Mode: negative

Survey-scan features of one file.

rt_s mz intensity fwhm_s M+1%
36 178.982 1.3e1 12 -
36 159.896 6.2e0 4 -
37 116.929 1.5e1 4 -
37 118.991 1.1e1 8 -
37 162.935 4.2e0 3 -
38 206.977 1.9e1 5 -
38 307.867 5.1e0 4 -
38 105.932 3.0e0 4 -
38 440.825 3.0e0 5 -
40 103.922 1.1e1 4 -
40 165.898 4.1e0 3 -
40 116.933 1.1e1 6 -
43 650.851 1.1e1 4 -
43 145.930 9.4e0 4 -
43 976.831 2.0e1 2 -
43 546.851 1.8e1 2 -
43 843.879 1.7e1 3 -
43 1090.802 1.7e1 2 -
43 118.971 1.0e1 3 -
43 158.887 6.1e0 6 -
44 990.812 2.5e1 2 -
44 764.835 2.0e1 3 -
44 892.797 1.5e1 3 -
44 664.834 1.3e1 4 -
52 307.013 2.3e1 3 -
52 154.000 2.6e1 4 -
52 269.057 1.8e1 3 -
53 776.627 1.9e1 3 -
53 154.004 2.4e1 4 -
54 165.909 1.4e1 3 -
54 168.987 1.3e1 3 -
54 124.984 2.1e1 2 -
56 211.901 3.0e1 6 -
56 713.924 2.9e1 4 -
56 330.877 3.6e1 3 -
56 947.098 2.6e1 3 -
56 463.039 2.4e1 4 -
57 173.007 3.0e1 3 -
58 298.870 2.1e1 4 -
58 165.911 3.4e1 4 -
59 107.998 1.9e1 7 -
59 370.833 1.4e1 5 -
59 406.777 2.2e1 3 -
60 836.901 1.0e1 3 -
60 738.932 3.5e1 6 -
60 542.710 1.9e1 2 -
60 365.776 1.3e1 4 -
61 763.848 1.4e1 4 -
62 173.012 2.5e1 7 -
62 270.848 2.2e1 5 -
62 618.967 1.4e1 3 -
62 712.946 1.3e1 4 -
62 243.855 9.1e0 3 -
62 567.058 3.0e1 5 -
62 441.111 8.1e0 6 -
63 308.801 9.3e0 5 -
63 101.025 8.1e0 6 -
63 103.919 8.1e0 5 -
63 628.959 6.2e0 6 -
63 277.002 6.1e0 4 -
63 116.927 1.4e1 4 -
63 146.045 1.3e1 4 -
64 132.871 1.1e1 5 -
65 168.892 1.7e1 6 -
65 129.023 1.7e1 5 -
65 224.884 9.1e0 5 -
65 685.738 8.1e0 4 -
65 117.013 5.0e0 6 -
66 112.988 1.8e1 7 -
66 183.016 1.5e1 3 -
66 265.896 7.1e0 3 -
66 163.064 6.1e0 5 -
66 116.009 5.1e0 6 -
67 145.015 1.3e1 13 -
68 343.942 8.8e0 3 -
69 152.900 3.3e1 6 -
69 146.042 1.3e1 5 -
69 111.009 9.1e0 7 -
69 314.994 6.1e0 2 -
70 183.019 1.7e1 3 -
70 308.083 1.2e1 6 -
70 464.053 4.1e0 5 -
71 218.904 6.7e0 4 -
71 117.027 4.1e0 4 -
71 128.039 1.9e1 8 -
71 458.981 1.2e1 4 -
71 144.928 6.1e0 6 -
71 124.989 4.4e0 5 -
72 143.049 2.3e1 4 -
72 128.035 2.0e1 5 -
72 390.064 1.2e1 4 -
72 102.947 1.0e1 4 -
72 315.001 9.1e0 6 -
73 362.864 1.1e1 6 -
73 144.004 4.1e0 6 -
74 401.958 1.7e1 4 -
74 494.931 1.1e1 5 -
74 103.923 1.1e1 5 -
74 354.994 8.1e0 5 -
74 101.026 6.1e0 3 -
74 134.868 5.1e0 6 -
74 210.088 1.9e1 11 -
74 265.893 4.6e0 5 -
75 116.928 1.3e1 7 -
75 259.016 1.0e1 4 -
75 228.930 6.1e0 4 -
75 102.949 5.1e0 5 -
75 107.995 4.1e0 4 -
76 152.900 2.6e1 8 -
76 112.988 1.3e1 3 -
77 210.096 1.6e1 4 -
79 341.115 2.3e1 3 -
79 163.060 1.0e1 3 -
79 315.017 7.1e0 3 -
79 196.891 6.1e0 4 -
79 621.036 5.3e0 5 -
79 838.969 5.1e0 5 -
80 632.973 9.0e0 4 -
80 459.952 1.4e1 5 -
80 719.029 6.1e0 6 -
80 194.935 3.0e0 5 -
81 787.054 2.6e1 5 -
81 611.154 1.2e1 5 -
81 162.903 6.4e0 4 -
81 247.851 2.2e1 5 -
81 606.872 1.0e1 5 -
81 531.911 9.1e0 6 -
81 210.896 7.1e0 7 -
81 156.897 6.1e0 3 -
81 735.080 4.5e0 4 -
82 161.987 3.5e1 8 -
82 362.034 3.3e1 3 -
82 391.058 3.0e1 6 -
82 195.033 1.5e1 4 -
82 815.976 1.2e1 4 -
82 240.921 6.1e0 4 -
82 103.927 6.1e0 5 -
82 758.013 2.5e1 5 -
82 248.852 1.8e1 4 -
83 345.919 2.2e1 6 -
83 1152.028 1.4e1 5 -
83 459.966 1.2e1 4 -
83 807.970 1.1e1 8 -
83 116.930 9.1e0 5 -
83 360.204 7.5e0 3 -
84 690.034 1.8e1 4 -
84 508.910 1.8e1 4 -
84 359.753 6.2e0 5 -
84 852.943 4.1e0 5 -
84 1026.155 3.2e1 9 -
84 511.932 1.3e1 4 -
84 913.264 5.1e0 4 -
84 241.002 4.3e0 6 -
85 152.897 2.4e1 4 -
85 890.961 1.1e1 4 -
85 179.997 6.5e0 9 -
85 475.926 3.0e0 5 -
85 721.051 2.0e1 3 -
85 455.994 7.1e0 5 -
85 1102.057 7.1e0 3 -
86 338.075 2.9e1 4 -
86 153.071 1.0e1 5 -
86 915.945 7.1e0 7 -
86 684.788 4.1e0 5 -
86 689.073 3.0e1 5 -
86 806.961 3.0e0 5 -
87 330.034 3.6e1 7 -
87 720.017 2.7e1 5 -
87 459.953 1.4e1 4 -
87 651.963 8.1e0 4 -
87 429.967 9.7e0 4 -
88 637.125 2.9e1 5 -
88 706.040 2.0e1 5 -
88 135.057 1.3e1 8 -
88 330.041 3.6e1 6 -
88 160.009 3.2e1 8 -
88 620.033 1.3e1 4 -
89 354.063 3.4e1 7 -
89 635.162 6.1e0 4 -
89 338.069 3.3e1 8 -
90 179.047 3.6e1 10 -
90 404.048 1.9e1 4 -
90 499.133 9.6e0 6 -
90 183.019 1.4e1 5 -
92 191.021 2.3e1 8 -
92 101.025 4.1e0 8 -
92 847.155 1.0e1 5 -
93 160.893 8.1e0 4 -
93 154.901 7.1e0 6 -
93 907.073 6.1e0 4 -
93 541.869 5.8e0 4 -
93 627.980 4.1e0 2 -
93 152.901 2.3e1 8 -
94 161.992 2.4e1 4 -
94 186.863 9.7e0 4 -
94 162.897 7.1e0 6 -
94 970.219 6.1e0 3 -
94 159.893 4.1e0 7 -
95 758.041 3.1e1 4 -
95 833.027 2.0e1 6 -
95 195.038 1.3e1 5 -
95 183.014 1.2e1 3 -
95 573.850 3.0e0 4 -
95 1025.166 1.4e1 2 -
95 241.011 8.1e0 4 -
95 225.879 8.1e0 3 -
95 102.951 7.1e0 4 -
96 152.897 3.0e1 7 -
96 103.921 1.1e1 5 -
96 104.929 6.1e0 4 -
96 495.921 1.7e1 3 -
96 779.004 6.1e0 4 -
96 163.061 3.0e0 5 -
97 413.947 1.2e1 6 -
97 540.915 2.0e1 7 -
97 102.957 5.1e0 3 -
98 847.980 7.1e0 9 -
98 613.135 4.1e0 4 -
98 345.918 3.1e1 12 -
98 247.849 1.7e1 7 -
98 454.951 1.2e1 5 -
99 227.023 1.6e1 2 -
99 101.028 5.1e0 6 -
99 356.022 7.1e0 4 -
100 807.953 1.5e1 5 -
100 438.982 1.1e1 5 -
100 418.013 8.1e0 4 -
100 311.933 3.0e0 5 -
100 528.960 1.9e1 5 -
100 186.864 7.1e0 4 -
100 1021.151 6.1e0 3 -
101 1133.047 1.6e1 4 -
101 680.914 1.4e1 4 -
101 178.913 7.1e0 8 -
101 116.018 3.2e1 6 -
101 196.958 2.6e1 7 -
101 508.915 2.6e1 7 -
101 180.001 1.8e1 7 -
101 778.988 1.4e1 4 -
101 1114.059 1.0e1 5 -
101 215.938 8.1e0 2 -
101 482.947 6.2e0 3 -
102 759.016 3.0e1 7 -
102 195.038 2.5e1 5 -
102 692.023 1.2e1 6 -
102 620.010 1.1e1 4 -
102 1139.042 9.1e0 4 -
103 772.992 3.3e1 7 48
103 410.945 3.1e1 9 -
103 195.032 2.0e1 8 -
103 718.078 1.7e1 3 -
103 479.963 1.6e1 5 -
103 358.222 8.1e0 5 -
103 487.014 5.1e0 4 -
103 742.031 2.7e1 4 -
103 358.482 2.0e1 5 -
104 529.961 2.4e1 4 -
104 612.914 3.0e0 4 -
104 152.901 1.5e1 6 -
104 515.935 1.2e1 6 -
105 565.065 2.1e1 3 -
106 178.913 7.1e0 8 -
107 1075.330 1.1e1 3 -
107 102.955 1.0e1 3 -
107 221.908 8.1e0 5 -
108 188.055 2.5e1 3 -
108 170.049 8.1e0 3 -
108 120.993 7.1e0 2 -
109 620.030 1.2e1 3 -
109 128.037 2.9e1 6 -
109 306.080 1.7e1 3 -
110 120.999 1.3e1 3 -
111 162.903 9.1e0 3 -
112 436.041 1.3e1 6 -
112 383.118 9.1e0 4 -
113 540.051 6.3e0 6 -
113 183.018 1.5e1 5 -
113 272.089 1.0e1 5 -
113 320.087 4.1e0 4 -
114 180.069 3.3e1 4 -
114 116.930 1.8e1 13 -
114 565.064 1.6e1 6 -
114 666.077 1.5e1 5 -
114 162.988 5.1e0 5 -
114 1341.407 5.1e0 4 -
116 386.052 8.1e0 4 -
117 152.902 9.0e0 5 -
117 152.897 1.2e1 7 -
117 506.156 6.1e0 5 -
118 517.172 9.1e0 3 -
119 698.113 1.4e1 4 -
119 260.025 1.3e1 4 -
119 551.009 4.1e0 4 -
119 1191.379 8.1e0 5 -
119 861.123 4.1e0 6 -
120 101.939 7.1e0 4 -
120 620.033 1.0e1 4 -
121 386.059 1.5e1 5 -
121 162.983 8.1e0 5 -
122 133.050 1.3e1 3 -
122 164.902 3.0e0 4 -
123 145.931 5.1e0 4 -
123 134.871 4.1e0 5 -
123 134.999 6.1e0 4 -
124 130.088 1.9e1 3 -
124 111.009 4.1e0 5 -
124 1079.318 6.1e0 4 -
125 161.047 7.1e0 4 -
125 1385.418 4.1e0 5 -
126 103.921 1.0e1 4 -
126 138.013 5.1e0 6 -
126 614.181 4.1e0 4 -
126 1233.908 3.0e0 4 -
126 102.951 2.0e1 12 -
127 1323.416 2.8e1 4 -
127 661.204 7.1e0 3 -
127 145.936 4.1e0 4 -
128 210.944 4.1e0 4 -
129 116.935 1.4e1 4 -
129 103.921 7.1e0 2 -
129 162.902 5.1e0 8 -
129 395.020 3.0e0 6 -
129 134.990 6.1e0 2 -
129 145.932 5.1e0 6 -
129 355.103 3.0e0 4 -
130 152.901 1.4e1 8 -
130 665.041 4.1e0 5 -
130 162.902 5.1e0 8 -
130 104.932 5.1e0 4 -
130 624.081 3.0e0 4 -
131 119.035 6.1e0 2 -
131 235.924 2.0e0 4 -
132 102.948 1.3e1 3 -
132 395.020 3.0e0 6 -
133 161.047 1.3e1 5 -
133 103.924 8.1e0 3 -
133 730.126 4.1e0 3 -
133 358.030 2.7e1 3 -
133 611.151 2.3e1 4 -
133 565.035 1.0e1 5 -
136 1182.089 3.4e1 2 -
136 1179.067 3.2e1 6 -
136 243.010 2.7e1 4 -
136 345.910 1.5e1 4 -
136 338.969 3.5e1 3 -
136 1181.066 3.0e1 4 -
136 178.987 3.0e1 5 -
136 1254.046 2.7e1 4 -
136 128.934 2.6e1 4 -
136 289.951 2.5e1 3 -
136 1627.082 2.3e1 3 -
136 1651.147 2.0e1 4 -
136 1920.170 1.8e1 2 -
137 1626.105 3.3e1 3 -
137 792.158 3.2e1 4 -
137 163.064 3.2e1 4 -
137 101.026 2.7e1 6 -
137 843.079 2.2e1 2 -
137 301.008 2.1e1 4 -
138 1141.126 2.8e1 4 -
138 272.981 2.3e1 4 -
138 1217.131 2.3e1 3 -
138 989.123 1.3e1 3 -
138 192.003 2.8e1 6 -
138 1585.093 1.3e1 4 -
138 882.000 1.3e1 3 -
139 772.053 3.3e1 3 -
139 424.962 1.3e1 2 -
140 471.976 3.6e1 4 -
140 168.892 2.4e1 2 -
140 472.966 2.4e1 4 -
140 226.880 1.6e1 5 -
140 282.974 1.1e1 3 -
141 156.898 7.1e0 3 -
142 183.013 1.5e1 5 -
144 116.931 1.7e1 7 -
144 183.019 1.7e1 9 -
145 119.049 1.9e1 2 -
147 1009.305 9.1e0 5 -
148 356.998 2.9e1 3 -
148 113.027 9.1e0 3 -
148 159.032 5.1e0 4 -
148 428.943 4.1e0 3 -
149 161.044 1.6e1 5 -
149 183.016 1.8e1 6 -
149 611.144 1.4e1 5 -
149 396.045 8.1e0 2 -
151 437.815 2.0e0 4 -
151 119.000 9.1e0 3 -
152 102.951 1.9e1 27 -
152 125.027 1.0e1 5 -
152 162.985 9.1e0 8 -
153 504.096 1.6e1 4 -
154 115.922 3.0e0 2 -
154 176.034 2.2e1 4 -
154 534.095 1.9e1 3 -
154 185.037 7.0e0 3 -
154 100.927 3.0e0 4 -
155 493.020 3.6e1 4 -
155 495.031 2.6e1 2 -
